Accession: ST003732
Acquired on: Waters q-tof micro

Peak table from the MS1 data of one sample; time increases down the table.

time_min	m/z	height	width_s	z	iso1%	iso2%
6.23	810.629	1.5e3	2	-	-	-
6.24	863.701	7.0e3	3	1	55	22
6.24	772.275	5.2e3	2	1	78	73
6.24	825.685	1.5e3	4	-	-	-
6.24	876.718	1.3e4	5	1	56	-
6.24	803.702	6.7e3	2	1	51	15
6.24	910.641	5.0e3	4	-	-	-
6.24	788.629	1.8e3	4	-	-	-
6.24	925.619	3.7e3	3	-	-	-
6.24	636.628	2.7e3	5	-	-	-
6.24	996.724	1.9e3	2	-	-	-
6.24	734.603	1.9e3	2	-	-	-
6.24	647.455	1.6e3	1	-	-	-
6.25	974.753	7.3e3	2	1	51	-
6.25	1044.609	1.5e3	2	-	-	-
6.25	804.701	3.5e3	2	-	-	-
6.25	859.626	2.5e3	3	1	27	-
6.25	838.139	2.3e3	2	2	60	-
6.25	878.738	2.1e3	3	-	-	-
6.25	819.198	3.1e3	2	-	-	-
6.25	819.346	2.5e3	1	1	45	-
6.25	977.625	2.0e3	4	1	53	-
6.26	902.616	2.3e3	1	-	-	-
6.26	656.584	2.3e3	2	-	-	-
6.26	428.810	1.6e3	3	-	-	-
6.26	904.687	1.5e3	3	-	-	-
6.27	924.609	3.6e3	4	-	-	-
6.27	810.632	1.6e3	1	-	-	-
6.27	843.656	5.1e3	3	-	-	-
6.27	976.621	3.6e3	3	-	-	-
6.27	843.727	3.3e3	1	-	-	-
6.27	855.705	3.2e3	4	-	-	-
6.28	893.682	1.5e3	1	-	-	-
6.28	682.602	1.6e3	3	-	-	-
6.28	1050.796	1.5e3	2	-	-	-
6.29	923.724	2.0e3	2	-	-	-
6.29	839.160	1.7e3	1	-	-	-
6.29	973.650	1.7e3	1	-	-	-
6.29	880.695	2.0e3	1	-	-	-
6.30	1024.773	6.5e3	2	1	72	24
6.30	184.074	4.5e3	5	-	-	-
6.30	633.624	2.3e3	2	-	-	-
6.30	427.328	2.2e3	2	2	46	-
6.30	905.673	1.2e4	3	1	60	24
6.30	841.718	8.4e3	2	-	-	-
6.30	922.734	3.0e3	5	-	-	-
6.30	874.752	1.6e3	2	-	-	-
6.30	812.673	1.4e3	2	-	-	-
6.31	790.669	4.9e3	2	-	-	-
6.31	973.660	2.3e3	3	-	-	-
6.31	743.548	1.8e3	2	1	45	-
6.31	878.670	5.4e3	3	1	60	-
6.31	678.008	3.2e3	2	2	61	-
6.31	873.750	1.5e3	2	-	-	-
6.32	692.668	6.7e3	2	1	52	12
6.32	674.641	2.6e3	2	-	-	-
6.32	679.017	1.6e3	1	-	-	-
6.32	858.695	1.9e3	3	-	-	-
6.32	760.586	2.4e3	4	-	-	-
6.32	791.674	2.2e3	3	-	-	-
6.33	850.631	3.4e3	3	1	55	-
6.33	656.634	2.9e3	3	1	49	16
6.33	946.727	1.4e3	3	-	-	-
6.33	948.744	8.7e3	3	1	49	20
6.33	696.626	2.2e3	5	1	54	-
6.33	949.744	5.5e3	2	1	31	13
6.33	876.705	1.5e3	4	-	-	-
6.34	650.644	2.3e3	3	-	-	-
6.34	904.726	1.8e3	3	-	-	-
6.34	852.652	1.1e4	3	-	-	-
6.34	874.645	1.8e3	2	-	-	-
6.35	922.726	4.1e3	5	1	59	-
6.35	722.506	1.5e3	3	-	-	-
6.35	1076.814	2.0e3	2	-	-	-
6.35	838.706	5.4e3	2	-	-	-
6.36	622.615	1.3e4	2	1	44	12
6.36	680.668	1.1e4	2	1	50	11
6.36	841.716	3.3e3	4	-	-	-
6.36	708.510	3.0e3	31	-	-	-
6.36	821.697	1.4e3	1	-	-	-
6.36	660.571	1.3e4	3	1	42	17
6.36	880.715	6.7e3	3	1	51	-
6.36	860.700	3.9e3	3	1	53	-
6.36	666.651	2.1e3	2	-	-	-
6.36	606.628	1.5e3	2	-	-	-
6.37	824.614	2.9e3	3	1	56	16
6.37	1050.790	6.7e3	3	1	73	28
6.37	760.597	1.8e3	1	-	-	-
6.38	760.584	1.6e3	4	1	74	-
6.40	974.759	1.0e4	7	1	66	23
6.40	858.697	8.9e3	3	1	47	26
6.40	896.713	3.8e3	2	1	59	16
6.40	791.563	1.6e3	6	-	-	-
6.41	1000.775	1.1e4	3	1	71	27
6.41	884.713	8.8e3	3	1	49	14
6.41	843.729	4.2e3	3	-	-	-
6.41	854.693	4.5e3	2	1	42	-
6.41	871.754	3.3e3	2	1	29	-
6.41	838.691	2.3e3	5	-	-	-
6.41	897.722	1.5e3	3	-	-	-
6.42	902.671	1.6e3	3	1	54	-
6.42	908.709	1.5e3	3	1	74	-
6.42	972.741	3.9e3	2	1	43	-
6.42	828.676	3.8e3	3	-	-	-
6.43	831.593	2.8e3	3	1	56	25
6.43	810.659	1.8e3	3	-	-	-
6.44	832.677	3.8e3	1	-	-	-
6.44	815.620	1.8e3	3	1	67	-
6.44	805.577	2.7e3	2	1	47	-
6.44	811.661	1.8e3	2	-	-	-
6.44	949.765	1.6e3	1	1	22	-
6.44	855.683	1.5e3	2	-	-	-
6.45	784.640	2.4e3	2	1	66	-
6.45	789.603	2.2e3	3	-	-	-
6.45	854.681	1.6e3	2	-	-	-
6.45	828.685	4.4e3	3	-	-	-
6.45	829.690	3.8e3	2	-	-	-
6.45	948.742	3.2e3	3	-	-	-
6.45	832.689	6.5e3	3	1	50	-
6.45	839.699	6.1e3	3	1	49	-
6.45	856.716	4.3e3	4	-	-	-
6.45	841.723	1.5e3	1	-	-	-
6.46	694.682	4.2e3	3	1	56	-
6.46	1026.791	3.7e3	3	1	63	-
6.46	760.590	1.9e3	10	-	-	-
6.46	102.128	2.9e3	34	-	-	-
6.47	790.585	1.5e3	2	-	-	-
6.47	857.719	2.1e3	4	-	-	-
6.47	815.690	1.9e3	2	-	-	-
6.47	819.664	1.7e3	2	-	-	-
6.47	906.725	1.5e3	2	1	85	-
6.47	1028.797	1.5e3	2	-	-	-
6.47	803.646	1.7e3	1	-	-	-
6.48	630.620	5.4e3	3	1	47	-
6.48	946.727	5.1e3	3	1	76	-
6.48	631.620	2.3e3	3	-	-	-
6.48	1051.794	1.5e3	1	-	-	-
6.48	706.684	3.3e3	3	1	38	-
6.49	670.611	7.4e3	2	1	54	-
6.49	648.628	4.3e3	3	1	36	-
6.49	686.587	4.0e3	2	1	57	-
6.49	880.715	3.5e3	2	-	-	-
6.49	326.379	1.6e3	8	-	-	-
6.49	923.727	1.8e3	4	-	-	-
6.50	676.663	2.2e3	5	-	-	-
6.50	818.657	1.8e3	7	-	-	-
6.50	721.508	3.9e3	23	-	-	-
6.50	853.696	1.6e3	2	-	-	-
6.50	646.612	1.3e4	2	1	42	-
6.50	922.732	2.7e3	1	-	-	-
6.50	851.695	2.1e3	3	-	-	-
6.50	700.600	1.7e3	3	1	60	-
6.51	662.583	5.3e3	2	1	61	23
6.51	684.622	3.8e3	2	-	-	-
6.51	682.680	3.2e3	2	1	48	-
6.51	662.646	1.7e3	3	1	59	-
6.51	826.667	2.8e3	2	1	70	-
6.51	720.700	1.7e3	2	-	-	-
6.52	644.634	3.2e3	3	-	-	-
6.52	1076.805	4.0e3	3	1	90	40
6.53	385.347	5.3e3	2	1	29	-
6.53	852.684	2.8e3	4	-	-	-
6.53	685.634	1.9e3	3	-	-	-
6.53	854.673	1.7e3	3	-	-	-
6.53	644.621	1.6e3	1	-	-	-
6.53	623.481	9.4e3	2	1	49	14
6.53	643.578	6.6e3	3	1	41	14
6.53	367.339	5.6e3	2	-	-	-
6.53	631.587	3.6e3	2	-	-	-
6.53	690.635	1.5e3	2	-	-	-
6.53	629.568	1.5e3	2	-	-	-
6.53	367.336	5.9e3	3	1	26	-
6.53	607.508	4.7e3	2	-	-	-
6.53	668.654	1.8e3	3	1	49	-
6.53	722.512	1.6e3	10	-	-	-
6.53	629.560	1.5e3	1	-	-	-
6.54	608.502	2.0e3	2	-	-	-
6.54	974.755	2.4e3	4	-	-	-
6.55	786.640	1.5e3	3	1	64	-
6.55	836.695	4.6e3	3	1	54	15
6.55	814.712	4.3e3	3	1	56	-
6.57	658.611	1.1e4	3	1	52	7
6.57	618.618	7.9e3	2	1	41	13
6.57	948.744	7.5e3	4	1	69	-
6.57	674.585	6.2e3	3	1	43	22
6.57	636.630	4.3e3	2	1	36	-
6.57	694.682	4.0e3	3	-	-	-
6.57	800.686	2.5e3	2	1	68	-
6.57	816.658	1.9e3	3	-	-	-
6.57	817.643	1.7e3	3	-	-	-
6.57	688.591	1.6e3	2	-	-	-
6.58	774.673	3.4e3	2	1	34	-
6.58	664.459	2.4e3	14	-	-	-
6.58	802.391	2.4e3	2	-	-	-
6.59	901.731	2.6e3	3	-	-	-
6.59	715.562	2.3e3	3	1	38	-
6.59	812.670	2.1e3	4	-	-	-
6.59	699.594	2.1e3	1	-	-	-
6.59	813.676	2.0e3	3	-	-	-
6.59	700.591	1.7e3	3	-	-	-
6.59	894.697	6.7e3	4	1	59	22
6.59	846.295	6.1e3	3	1	83	85
6.59	781.462	4.9e3	2	1	34	-
6.59	962.686	1.8e3	4	-	-	-
6.59	700.599	1.6e3	2	-	-	-
6.59	920.712	6.4e3	3	1	50	-
6.59	808.598	2.5e3	3	-	-	-
6.59	668.615	1.5e3	4	-	-	-
6.60	607.565	3.3e3	3	1	46	-
6.60	689.551	2.5e3	4	-	-	-
6.60	786.659	5.8e3	4	1	67	53
6.60	672.632	2.6e3	2	-	-	-
6.61	791.616	4.7e3	3	1	45	-
6.61	807.594	4.3e3	3	-	-	-
6.61	583.566	3.9e3	3	1	44	-
6.61	761.640	2.7e3	2	1	31	-
6.61	694.643	1.6e3	2	-	-	-
6.61	760.642	6.0e3	2	1	43	14
6.61	621.523	5.5e3	2	1	31	15
6.61	313.274	3.6e3	2	1	24	-
6.61	647.556	3.4e3	4	-	-	-
6.61	605.550	1.0e4	2	1	43	-
6.61	565.556	6.1e3	2	1	42	-
6.61	765.603	3.5e3	2	1	68	-
6.62	781.577	4.2e3	3	1	52	-
6.62	826.710	1.7e3	2	-	-	-
6.62	1026.792	3.9e3	3	1	61	18
6.62	692.704	1.5e3	5	-	-	-
6.62	924.742	7.7e3	6	1	53	16
6.62	656.631	1.7e3	4	-	-	-
6.63	1079.825	2.2e3	3	-	-	-
6.64	663.532	3.2e3	4	1	55	22
6.64	673.565	1.9e3	1	-	-	-
6.64	642.606	1.4e3	2	-	-	-
6.64	1078.822	2.7e3	3	-	-	-
6.64	868.677	7.0e3	2	1	47	-
6.64	673.583	1.9e3	1	-	-	-
6.65	869.677	3.7e3	3	-	-	-
6.65	936.666	2.1e3	2	1	49	-
6.65	950.759	5.7e3	4	1	56	25
6.65	686.641	1.6e3	2	-	-	-
6.66	1052.807	9.5e3	3	1	69	26
6.66	833.698	2.2e3	3	-	-	-
6.66	664.662	1.8e3	3	-	-	-
6.66	635.653	1.7e3	5	-	-	-
6.67	832.699	3.8e3	2	-	-	-
6.67	634.651	3.4e3	5	-	-	-
6.68	742.603	2.7e3	7	-	-	-
6.68	689.573	2.3e3	2	-	-	-
6.68	882.733	1.8e3	3	1	40	-
6.68	757.575	7.1e3	6	1	59	27
6.68	705.543	3.3e3	4	1	46	-
6.69	738.655	3.1e3	3	-	-	-
6.69	689.566	2.6e3	3	-	-	-
6.69	833.586	2.2e3	3	-	-	-
6.69	882.721	1.4e3	2	-	-	-
6.69	710.631	9.8e3	3	1	45	22
6.69	731.561	8.0e3	3	1	56	-
6.69	684.614	3.6e3	4	1	49	-
6.69	715.588	6.8e3	3	1	57	-
6.69	998.750	1.5e3	3	1	69	-
6.70	856.681	3.8e3	3	1	67	21
6.70	659.649	2.6e3	1	-	-	-
6.70	1024.773	2.1e3	2	-	-	-
6.70	865.715	2.1e3	2	1	69	-
6.70	900.731	1.9e3	4	-	-	-
6.71	638.646	3.0e3	2	1	44	-
6.71	878.824	1.7e3	3	1	56	-
6.71	722.507	1.6e3	5	-	-	-
6.71	698.644	1.0e4	2	1	50	14
6.71	714.617	5.3e3	2	-	-	-
6.71	660.633	2.8e3	1	-	-	-
6.71	760.583	2.0e3	11	1	36	-
6.71	733.565	1.5e3	3	-	-	-
6.71	676.662	6.7e3	2	1	45	8
6.71	734.716	4.0e3	2	1	37	-
6.72	658.651	7.2e3	2	-	-	-
6.72	899.720	2.8e3	2	-	-	-
6.72	818.689	2.5e3	2	1	72	-
6.72	721.501	2.3e3	2	-	-	-
6.72	880.683	2.1e3	3	1	54	-
6.73	783.591	4.4e3	3	1	66	-
6.73	767.614	2.9e3	3	1	43	-
6.73	741.599	5.1e3	6	-	-	-
6.73	762.660	4.5e3	4	1	59	-
6.73	767.623	2.7e3	3	1	47	-
6.73	1078.821	2.2e3	3	1	89	-
6.75	737.648	3.9e3	7	-	-	-
6.75	764.671	2.4e3	4	-	-	-
6.75	777.672	2.1e3	5	1	56	-
6.75	1050.799	1.4e3	3	-	-	-
6.75	913.747	1.4e3	2	-	-	-
6.75	1024.773	1.9e3	3	-	-	-
6.76	736.646	7.9e3	7	-	-	-
6.76	550.593	3.3e3	2	1	30	-
6.76	716.587	1.4e3	3	-	-	-
6.76	723.736	2.2e3	2	1	32	-
6.76	804.660	1.5e3	1	-	-	-
6.76	694.681	7.8e3	2	1	53	10
6.76	852.646	3.6e3	3	1	55	-
6.76	764.635	2.6e3	2	-	-	-
6.77	790.560	2.3e3	4	-	-	-
6.77	853.639	1.5e3	1	-	-	-
6.77	912.742	4.4e3	3	1	62	15
6.77	925.747	2.1e3	3	1	30	-
6.77	691.602	1.6e3	2	-	-	-
6.78	699.638	2.5e3	1	-	-	-
6.78	913.742	2.3e3	3	-	-	-
6.78	924.741	3.0e3	3	-	-	-
6.79	1000.774	3.5e3	3	1	75	-
6.79	1001.775	2.3e3	3	-	-	-
6.79	722.514	1.4e3	2	-	-	-
6.79	788.677	3.1e3	4	-	-	-
6.79	838.699	1.6e3	3	1	65	-
6.80	793.632	1.9e3	2	1	47	-
6.80	862.709	3.4e3	1	1	48	28
6.80	840.725	3.0e3	3	1	45	25
6.80	809.605	2.3e3	4	1	59	-
6.80	763.658	1.5e3	4	-	-	-
6.81	783.581	2.5e3	1	1	59	25
6.81	859.621	2.0e3	3	-	-	-
6.81	976.774	1.9e3	5	-	-	-
6.81	1054.820	3.6e3	3	1	71	24
6.81	721.509	3.3e3	7	-	-	-
6.81	833.606	2.9e3	2	1	52	-
6.81	817.629	1.8e3	3	-	-	-
6.82	862.719	3.6e3	3	-	-	-
6.82	784.601	1.6e3	2	1	49	-
6.82	860.712	7.2e3	3	-	-	-
6.83	812.673	2.3e3	4	1	76	-
6.83	886.725	7.1e3	3	1	53	22
6.83	861.713	3.9e3	3	-	-	-
6.83	1078.816	2.2e3	3	-	-	-
6.83	884.741	1.6e3	3	-	-	-
6.84	975.754	1.6e3	2	-	-	-
6.84	813.683	1.6e3	2	-	-	-
6.85	990.784	2.2e3	2	1	64	-
6.85	845.748	1.9e3	3	1	58	-
6.85	722.562	7.6e3	4	1	29	-
6.85	678.675	6.5e3	3	1	46	-
6.85	858.729	3.3e3	6	1	58	-
6.85	974.757	2.7e3	2	-	-	-
6.85	663.454	7.7e3	5	1	43	-
6.86	771.573	6.7e3	3	1	49	13
6.86	699.054	4.9e3	1	1	12	-
6.86	772.571	2.7e3	2	1	32	-
6.86	754.691	7.1e3	3	1	58	-
6.86	742.661	1.5e3	2	-	-	-
6.86	951.759	1.9e3	3	1	28	-
6.87	724.644	2.0e3	3	-	-	-
6.87	950.755	2.8e3	2	-	-	-
6.88	990.795	1.6e3	2	-	-	-
6.89	832.711	4.7e3	3	1	61	16
6.89	793.633	2.4e3	1	1	32	-
6.89	760.585	1.4e3	2	-	-	-
6.89	788.675	5.2e3	3	1	73	-
6.89	1081.828	1.5e3	2	-	-	-
6.90	921.311	5.5e3	2	1	88	52
6.90	690.615	8.1e3	2	1	38	17
6.90	710.712	6.8e3	2	1	53	16
6.90	920.309	5.5e3	3	-	-	-
6.90	696.696	2.2e3	2	1	49	-
6.92	903.663	1.3e4	2	1	61	18
6.92	1002.787	3.6e3	4	-	-	-
6.92	885.663	2.9e3	2	-	-	-
6.92	976.773	8.7e3	3	1	80	-
6.92	887.689	5.1e3	3	1	70	-
6.92	901.647	3.0e3	3	1	72	-
6.92	910.748	1.4e3	3	-	-	-
6.92	885.676	2.7e3	3	1	73	-
6.93	1003.788	2.3e3	4	-	-	-
6.94	1028.803	3.6e3	3	1	53	-
6.94	923.746	2.1e3	3	-	-	-
6.94	845.672	1.8e3	2	1	47	-
6.95	844.675	1.5e3	1	-	-	-
6.95	722.510	1.4e3	5	-	-	-
6.95	948.739	3.5e3	3	1	63	-
6.95	819.645	2.9e3	4	1	63	-
6.95	923.727	2.8e3	4	1	39	-
6.95	722.705	2.4e3	2	1	58	-
6.95	721.569	1.8e3	2	-	-	-
6.96	686.641	5.8e3	2	1	61	-
6.96	646.650	5.1e3	2	1	45	-
6.96	1054.821	4.8e3	3	1	88	24
6.96	835.622	4.1e3	3	1	60	25
6.96	722.718	2.5e3	2	-	-	-
6.96	702.614	3.6e3	3	-	-	-
6.96	664.658	2.8e3	3	1	62	-
6.96	722.664	1.9e3	2	-	-	-
6.96	814.691	4.8e3	3	1	53	-
6.96	743.595	2.7e3	3	-	-	-
6.96	855.721	1.6e3	4	-	-	-
6.97	696.647	2.2e3	3	1	56	-
6.97	952.773	1.0e4	5	1	62	27
6.97	226.951	2.1e3	9	-	-	-
6.97	717.578	2.1e3	2	1	69	-
6.97	727.623	2.0e3	2	-	-	-
6.97	701.605	2.9e3	2	-	-	-
6.98	810.612	2.5e3	3	-	-	-
6.98	794.635	2.0e3	2	-	-	-
